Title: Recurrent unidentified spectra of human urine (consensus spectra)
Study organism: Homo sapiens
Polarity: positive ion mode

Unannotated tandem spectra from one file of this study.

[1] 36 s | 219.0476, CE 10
peaks:
  144.102: 7
  176.055: 1
  219.048: 100

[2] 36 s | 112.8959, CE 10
peaks:
  112.087: 1
  112.112: 1
  112.896: 100

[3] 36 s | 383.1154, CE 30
peaks:
  164.930: 9
  203.052: 100
  266.880: 2

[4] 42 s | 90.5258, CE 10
peaks:
  56.965: 100
  62.982: 8
  72.081: 3
  79.018: 8
  88.023: 4

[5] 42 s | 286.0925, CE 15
peaks:
  110.060: 100
  286.092: 15

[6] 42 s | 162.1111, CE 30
peaks:
  60.081: 6
  84.960: 100
  85.028: 2
  102.091: 3
  102.970: 15
  103.039: 9
  120.980: 3
  125.985: 5
  143.996: 5
  162.111: 30

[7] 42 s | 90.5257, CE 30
peaks:
  56.965: 100
  62.982: 6
  79.018: 7
  88.023: 5

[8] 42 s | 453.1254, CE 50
peaks:
  114.066: 100

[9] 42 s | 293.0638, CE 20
peaks:
  84.081: 3
  118.086: 2
  120.003: 3
  130.049: 3
  130.086: 5
  136.966: 4
  147.113: 4
  149.012: 6
  149.023: 8
  154.976: 3
  159.077: 4
  160.080: 7
  164.029: 6
  166.035: 2
  174.014: 4
  178.227: 5
  188.997: 3
  192.992: 4
  203.023: 3
  209.128: 3
  214.998: 3
  219.018: 5
  220.987: 4
  230.988: 3
  233.033: 6
  234.990: 3
  237.029: 2
  247.129: 3
  249.043: 4
  250.989: 4
  251.044: 3
  257.097: 4
  293.064: 100

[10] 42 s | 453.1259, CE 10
peaks:
  114.066: 10
  277.093: 30
  453.126: 100

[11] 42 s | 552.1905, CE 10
peaks:
  364.063: 1
  552.190: 100

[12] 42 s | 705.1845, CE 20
peaks:
  61.943: 2
  85.028: 5
  143.139: 3
  176.103: 7
  178.226: 5
  204.086: 4
  204.178: 2
  229.118: 4
  278.231: 2
  278.762: 1
  314.085: 9
  326.345: 2
  333.785: 2
  358.707: 2
  397.036: 3
  419.018: 4
  423.082: 9
  527.159: 4
  585.133: 3
  684.616: 3
  705.185: 100
